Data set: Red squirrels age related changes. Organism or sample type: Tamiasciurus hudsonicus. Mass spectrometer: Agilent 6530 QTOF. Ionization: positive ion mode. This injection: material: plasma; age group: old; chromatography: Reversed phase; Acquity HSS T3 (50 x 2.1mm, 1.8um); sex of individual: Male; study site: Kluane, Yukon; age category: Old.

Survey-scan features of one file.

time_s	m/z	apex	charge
206	134.058	3.2e3	-
207	200.035	3.4e3	-
208	332.169	3.2e3	1
210	261.103	4.7e3	-
210	279.134	4.6e3	1
211	169.047	1.7e4	-
211	129.054	6.5e3	-
211	259.201	1.3e4	1
211	135.101	2.7e3	-
212	111.044	5.1e3	1
212	59.050	4.8e3	-
214	100.112	7.9e3	1
217	217.105	1.4e4	-
217	172.133	6.5e3	-
217	237.123	1.2e4	1
217	255.134	1.2e4	1
217	277.117	7.5e3	-
220	118.079	4.3e3	-
220	197.128	7.0e3	1
220	399.213	5.7e3	1
220	195.123	3.7e3	-
221	132.085	1.1e4	-
221	147.061	6.0e3	-
221	243.054	6.0e3	1
221	170.061	3.2e3	-
221	565.242	3.0e3	-
221	146.061	1.6e4	-
221	413.179	1.2e4	1
221	144.080	6.9e3	-
221	383.133	6.7e3	-
221	431.170	5.1e3	1
221	133.080	4.0e3	-
221	143.071	3.9e3	-
221	565.237	3.3e3	-
222	130.066	6.0e3	-
223	223.107	2.9e3	-
225	334.114	5.1e3	-
225	312.131	1.1e4	1
225	384.116	1.0e4	1
227	243.182	5.7e3	2
227	485.359	3.2e3	-
230	367.150	4.2e3	-
231	215.096	1.5e4	1
231	89.531	6.9e3	-
231	217.017	4.1e3	-
231	194.112	3.2e3	-
231	98.536	2.6e3	-
231	136.065	4.8e3	-
232	201.046	5.0e3	-
232	197.128	3.0e3	-
233	117.091	3.0e3	-
234	129.054	6.0e3	-
234	59.050	8.8e3	1
235	287.075	4.2e3	-
235	135.101	3.8e3	-
235	211.058	7.8e3	-
235	188.124	3.2e3	-
236	123.044	1.4e4	1
236	205.047	7.5e3	-
237	165.055	6.0e3	-
237	118.086	5.1e3	-
237	147.047	3.7e3	1
239	127.037	2.8e3	-
239	158.003	4.2e3	-
240	155.068	3.0e3	-
241	304.169	3.2e3	-
242	158.082	1.4e4	-
243	180.063	1.5e4	-
243	83.049	8.3e3	1
246	214.051	7.8e3	-
246	309.069	5.8e3	-
246	153.054	4.1e3	-
247	304.171	2.9e3	-
247	201.077	2.7e3	-
247	232.112	2.7e3	-
249	115.075	4.0e3	-
251	192.069	8.4e3	1
252	269.126	3.2e3	-
252	188.076	1.5e4	1
252	60.081	1.3e4	1
252	261.217	4.2e3	1
253	103.075	5.1e3	-
254	182.139	2.6e3	-
256	305.137	2.8e3	-
256	236.128	7.1e3	-
259	139.073	1.4e4	1
260	521.335	5.7e3	1
260	233.128	1.1e4	1
260	246.075	7.2e3	-
261	224.093	1.1e4	1
263	182.079	7.7e3	1
263	220.119	3.5e3	-
263	76.040	3.2e3	-
263	160.096	7.1e3	-
265	129.054	2.9e3	-
266	189.075	4.5e3	-
266	61.040	3.3e3	-
267	316.212	1.3e4	1
268	157.083	1.6e4	-
268	226.017	4.7e3	-
268	135.101	4.7e3	-
268	300.216	4.0e3	-
268	267.043	3.4e3	1
268	215.023	2.7e3	-
269	210.047	7.0e3	-
269	175.035	4.1e3	-
269	158.114	3.6e3	-
269	288.179	3.1e3	-
271	225.103	8.8e3	-
272	195.064	3.1e3	-
275	508.269	8.0e3	1
275	508.272	7.6e3	1
276	414.184	1.0e4	1
276	424.213	6.7e3	1
276	311.128	4.8e3	-
276	217.098	3.5e3	-
276	214.016	2.8e3	-
276	97.037	3.0e3	-
280	302.034	2.6e3	-
283	248.119	6.5e3	-
283	182.985	4.0e3	-
284	155.069	4.3e3	1
284	172.977	7.6e3	-
285	142.965	2.9e3	-
285	61.040	2.8e3	-
286	221.170	4.5e3	2
286	97.969	3.0e3	-
287	267.099	6.2e3	1
288	251.103	5.9e3	1
289	273.086	8.6e3	-
290	209.082	3.9e3	-
291	155.013	1.1e4	-
293	152.070	6.9e3	-
294	259.040	3.7e3	-
294	334.087	3.6e3	-
295	218.018	8.4e3	-
295	199.040	8.9e3	2
295	113.986	3.1e3	-
296	413.043	1.4e4	1
296	293.045	9.2e3	1
296	562.141	8.3e3	1
296	592.101	6.5e3	1
296	412.037	4.7e3	-
296	598.111	4.2e3	-
296	425.073	3.8e3	-
296	231.022	2.9e3	-
296	359.126	2.7e3	-
296	383.086	1.7e4	1
296	397.071	1.7e4	1
296	224.030	8.9e3	-
296	591.094	7.5e3	-
296	560.151	3.3e3	1
297	275.011	5.7e3	-
297	134.059	5.5e3	-
297	288.568	4.6e3	2
297	616.102	3.9e3	-
297	615.899	3.8e3	-
297	279.991	3.4e3	1
297	261.132	1.0e4	1
297	615.905	3.4e3	-
297	196.040	3.1e3	-
298	250.030	4.0e3	-
298	239.147	3.2e3	-
299	531.122	1.1e4	1
301	224.092	4.0e3	-
301	402.212	4.1e3	-
301	138.054	2.8e3	-
302	183.098	4.5e3	-
302	393.079	2.9e3	1
303	158.003	4.2e3	-
303	190.050	3.4e3	-
303	283.151	3.0e3	1
303	229.062	2.9e3	-
305	174.054	3.2e3	-
305	126.976	3.4e3	-
306	142.965	3.0e3	-
307	97.969	2.8e3	-
308	202.100	2.6e3	-
308	256.115	2.6e3	-
309	275.140	6.4e3	1
309	365.084	3.5e3	1
311	295.129	1.3e4	1
312	116.029	2.8e3	-
314	61.040	2.7e3	-
315	175.078	5.1e3	1
316	192.105	9.1e3	-
316	259.087	7.3e3	-
316	182.985	4.0e3	-
316	110.009	3.5e3	-
317	84.960	9.8e3	-
317	160.134	2.9e3	-
318	126.978	2.8e3	-
319	318.220	3.3e3	-
320	158.012	3.9e3	-
321	183.071	3.7e3	-
325	182.997	3.4e3	-
326	154.060	5.3e3	-
327	254.112	2.7e3	-
328	206.059	6.7e3	-
328	318.204	3.1e3	-
328	274.085	2.7e3	-
329	93.055	7.7e3	-
329	120.054	1.2e4	-
330	293.200	4.3e3	2
331	138.063	1.4e4	-
332	190.152	6.3e3	1
335	126.985	3.3e3	-
336	157.058	2.9e3	-
336	174.155	2.7e3	-
337	118.094	4.4e3	-
337	280.136	3.2e3	-
339	360.134	3.9e3	1
339	69.075	3.0e3	-
340	365.090	1.2e4	-
340	155.074	5.9e3	1
340	115.081	4.0e3	-
340	252.094	2.8e3	-
342	169.052	4.9e3	-
344	183.068	8.1e3	-
345	241.143	6.3e3	1
346	413.143	4.9e3	1
346	182.083	3.9e3	-
346	76.042	1.0e4	-
346	204.066	3.0e3	-
348	168.067	4.7e3	-
351	134.044	2.8e3	-
351	252.089	9.4e3	-
351	274.076	4.2e3	-
351	256.115	2.7e3	-
353	183.064	1.7e4	-
353	143.071	5.0e3	-
353	125.061	4.9e3	-
356	334.142	3.0e3	-
357	118.087	4.5e3	-
358	241.142	7.9e3	1
361	272.187	5.1e3	-
362	167.069	4.5e3	-
363	127.077	3.4e3	-
363	116.030	3.1e3	-
364	61.042	2.9e3	-
364	194.116	2.8e3	-
366	194.080	3.7e3	-
366	274.113	3.6e3	-
366	172.098	6.4e3	1
367	305.158	8.8e3	1
367	283.174	3.7e3	-
369	183.079	3.1e3	-
376	389.179	6.8e3	1
376	213.112	2.7e3	1
376	300.201	2.9e3	-
377	213.109	3.6e3	-
382	252.135	6.6e3	-
383	260.187	3.7e3	-
386	255.075	1.2e4	1
387	203.139	5.8e3	-
387	130.067	3.2e3	-
390	385.129	5.1e3	1
391	171.100	8.6e3	-
392	308.154	5.7e3	-
393	209.087	2.9e3	-
394	167.068	5.0e3	1
395	388.220	1.6e4	2
395	285.168	3.9e3	-
395	234.096	3.8e3	-
396	174.056	5.5e3	-
396	94.066	3.8e3	-
396	523.181	8.6e3	1
396	158.044	7.5e3	-
398	302.052	3.0e3	-
398	92.526	2.7e3	-
399	163.077	2.7e3	-
400	149.060	1.5e4	1
400	131.050	9.2e3	-
401	369.132	1.1e4	1
401	251.025	3.3e3	-
401	535.195	3.0e3	1
402	416.228	9.2e3	1
404	389.179	1.1e4	1
404	171.099	2.7e3	-
405	245.186	5.5e3	-
405	329.140	5.3e3	1
405	364.176	5.1e3	1
405	283.138	3.3e3	-
405	311.130	3.0e3	1
407	139.112	1.6e4	1
407	83.050	3.5e3	-
407	371.238	3.3e3	-
409	307.080	3.6e3	-
410	300.200	1.8e4	2
410	275.106	4.9e3	-
410	599.392	3.8e3	1
410	243.134	2.9e3	-
410	167.069	3.7e3	-
411	203.111	2.8e3	-
411	387.155	7.4e3	1
411	116.070	2.7e3	-
412	297.089	4.9e3	-
412	158.004	3.9e3	-
413	216.064	1.6e4	-
413	143.071	2.6e3	-
413	183.065	5.0e3	-
414	183.063	6.8e3	-
415	225.076	7.7e3	-
415	276.127	4.8e3	-
417	173.107	3.1e3	-
418	196.094	1.4e4	-
418	174.112	1.1e4	1
418	128.107	7.4e3	-
418	255.128	6.6e3	-
418	453.245	4.2e3	2
418	156.102	4.1e3	-
419	453.248	4.4e3	2
419	167.015	2.9e3	-
421	409.138	1.8e4	1
421	162.055	1.3e4	1
421	105.034	1.0e4	1
422	137.033	5.2e3	-
424	285.168	3.7e3	-
425	184.097	1.3e4	-
425	206.079	1.1e4	-
425	109.066	4.7e3	-
426	339.105	5.2e3	1
429	195.064	1.8e4	-
429	349.184	8.3e3	1
429	155.071	4.0e3	1
429	344.227	2.8e3	1
429	127.075	2.6e3	-
430	327.200	3.1e3	1
430	173.084	2.6e3	-
430	379.212	3.4e3	-
431	297.139	7.2e3	1
431	299.156	2.7e3	-
432	225.111	2.9e3	-
434	262.016	5.1e3	-
434	332.206	4.4e3	1
434	241.104	3.4e3	-
434	205.018	3.1e3	1
434	189.052	3.5e3	-
434	211.128	3.2e3	-
435	123.526	7.3e3	-
435	149.060	3.1e3	-
436	238.106	4.8e3	1
436	216.123	5.0e3	-
438	293.104	2.8e3	-
438	293.100	2.7e3	-
439	86.097	8.3e3	-
440	369.200	4.8e3	1
440	132.102	1.5e4	1
440	127.046	5.1e3	-
441	426.207	2.6e3	-
441	181.083	3.4e3	-
442	280.122	3.7e3	-
445	239.090	4.6e3	-
446	215.126	6.1e3	-
449	257.128	3.5e3	-
450	275.197	3.4e3	-
452	182.565	3.1e3	-
453	329.147	9.4e3	-
453	311.131	6.1e3	1
453	283.134	1.7e4	1
453	228.064	1.0e4	-
454	206.082	1.7e4	1
454	215.125	2.9e3	-
455	509.072	2.6e3	1
456	186.113	1.5e4	1
456	208.095	9.7e3	-
457	223.095	4.6e3	-
458	209.117	4.0e3	-
458	227.128	3.5e3	-
459	249.111	1.3e4	1
460	167.019	3.3e3	-
460	241.106	5.2e3	1
460	158.999	3.2e3	-
460	201.112	2.9e3	-
461	183.102	4.0e3	-
463	379.212	4.1e3	1
463	401.195	2.7e3	1
463	172.978	8.1e3	-
465	377.146	1.6e4	1
466	97.971	3.6e3	-
466	142.966	3.2e3	-
467	230.117	6.4e3	1
467	182.986	5.0e3	-
467	110.010	3.6e3	-
468	126.977	4.0e3	-
468	147.058	1.2e4	1
472	437.169	3.0e3	1
472	166.086	1.4e4	-
472	190.087	8.4e3	-
472	210.110	7.1e3	-
472	120.081	5.7e3	-
472	170.117	4.6e3	-
472	123.526	4.5e3	-
473	162.091	1.3e4	-
474	199.096	8.2e3	1
475	174.112	5.0e3	-
475	196.095	3.6e3	-
476	284.095	5.8e3	-
477	167.013	3.0e3	-
479	314.120	5.7e3	-
